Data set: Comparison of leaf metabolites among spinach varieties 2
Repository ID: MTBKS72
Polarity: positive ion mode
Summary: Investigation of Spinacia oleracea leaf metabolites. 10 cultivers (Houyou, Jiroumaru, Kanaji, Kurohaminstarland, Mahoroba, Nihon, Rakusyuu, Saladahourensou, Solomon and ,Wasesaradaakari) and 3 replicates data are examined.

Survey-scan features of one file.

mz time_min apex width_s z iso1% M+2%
460.655 19.68 2.7e4 13 - - -
359.740 19.68 1.6e4 15 - - -
556.239 19.74 1.8e4 6 - - -
460.649 19.77 2.6e4 36 - - -
215.845 19.77 1.4e4 27 - - -
988.468 19.83 2.5e4 7 - - -
1097.708 19.83 1.4e4 12 - - -
492.202 19.86 2.0e4 14 - - -
614.225 19.89 2.0e4 16 - - -
921.280 19.92 3.1e4 34 - - -
552.762 19.95 4.2e4 12 - - -
394.833 19.95 3.6e4 7 - - -
425.207 19.95 3.1e4 14 - - -
536.271 19.95 2.9e4 7 - - -
1127.306 19.95 2.6e4 7 - - -
539.592 19.95 1.8e4 40 - - -
266.233 19.95 1.5e4 21 - - -
394.848 19.98 3.6e4 16 - - -
425.219 19.98 3.3e4 19 - - -
368.524 19.98 2.2e4 18 - - -
325.168 19.98 1.4e4 32 - - -
714.270 20.01 4.2e4 16 - - -
611.287 20.01 2.3e4 29 - - -
269.806 20.01 1.9e4 38 - - -
179.869 20.01 1.6e4 42 - - -
892.837 20.01 1.3e4 9 - - -
649.337 20.04 4.3e4 11 - - -
714.371 20.04 4.1e4 16 - - -
793.521 20.04 3.8e4 7 3 78 -
793.744 20.04 3.3e4 13 - - -
502.531 20.04 3.1e4 53 - - -
714.571 20.04 2.6e4 16 - - -
539.601 20.04 2.5e4 43 - - -
812.417 20.04 2.4e4 101 - - -
269.803 20.04 2.2e4 99 - - -
359.739 20.04 2.0e4 22 - - -
359.728 20.04 1.9e4 95 - - -
649.244 20.04 1.8e4 13 - - -
325.170 20.04 1.5e4 28 - - -
425.226 20.07 3.8e4 9 - - -
649.519 20.07 3.6e4 13 - - -
460.662 20.07 3.6e4 11 - - -
921.298 20.07 3.2e4 9 - - -
368.531 20.07 2.9e4 30 - - -
345.500 20.07 2.1e4 30 - - -
793.299 20.07 2.0e4 14 3 175 -
269.800 20.07 1.9e4 43 - - -
892.586 20.07 1.9e4 16 - - -
595.309 20.07 1.7e4 16 3 75 -
394.864 20.10 3.0e4 11 - - -
502.553 20.10 2.9e4 11 - - -
425.237 20.10 2.6e4 9 - - -
611.288 20.10 2.2e4 15 - - -
368.539 20.10 2.2e4 7 - - -
892.459 20.10 2.0e4 20 - - -
714.171 20.13 3.2e4 31 2 51 -
394.858 20.16 4.0e4 11 - - -
425.229 20.16 3.5e4 28 - - -
874.372 20.16 3.2e4 7 2 62 -
236.184 20.16 2.1e4 29 - - -
595.392 20.16 2.1e4 14 - - -
874.118 20.16 2.0e4 7 - - -
614.235 20.16 1.4e4 31 - - -
502.541 20.19 3.6e4 17 - - -
793.411 20.19 2.7e4 13 - - -
325.177 20.19 1.3e4 11 - - -
394.846 20.25 4.2e4 19 - - -
786.282 20.25 3.5e4 8 - - -
425.219 20.25 3.3e4 17 - - -
536.270 20.25 3.3e4 8 - - -
368.526 20.25 2.6e4 19 - - -
431.192 20.28 3.9e4 8 - - -
552.771 20.28 3.6e4 11 - - -
394.837 20.28 3.0e4 13 - - -
921.265 20.28 2.9e4 15 - - -
552.762 20.28 2.7e4 15 - - -
690.949 20.28 2.6e4 15 - - -
1141.324 20.28 2.4e4 8 - - -
425.207 20.28 2.2e4 9 - - -
502.514 20.28 2.1e4 9 - - -
820.249 20.28 1.5e4 8 - - -
671.183 20.28 1.4e4 8 - - -
789.678 20.35 4.0e4 31 - - -
921.286 20.35 3.0e4 13 - - -
345.493 20.38 2.1e4 33 - - -
789.692 20.41 4.5e4 33 - - -
345.496 20.41 1.8e4 15 - - -
593.244 20.44 4.2e4 9 - - -
552.786 20.44 4.1e4 9 - - -
394.851 20.44 3.8e4 17 - - -
425.222 20.44 3.2e4 11 - - -
539.591 20.44 2.2e4 71 - - -
269.800 20.44 1.8e4 46 - - -
266.233 20.44 1.6e4 46 - - -
539.600 20.47 2.1e4 26 - - -
215.841 20.47 2.0e4 41 - - -
1141.322 20.50 4.5e4 7 1 35 -
614.242 20.53 2.9e4 9 - - -
552.818 20.53 1.9e4 11 - - -
425.248 20.53 1.8e4 9 - - -
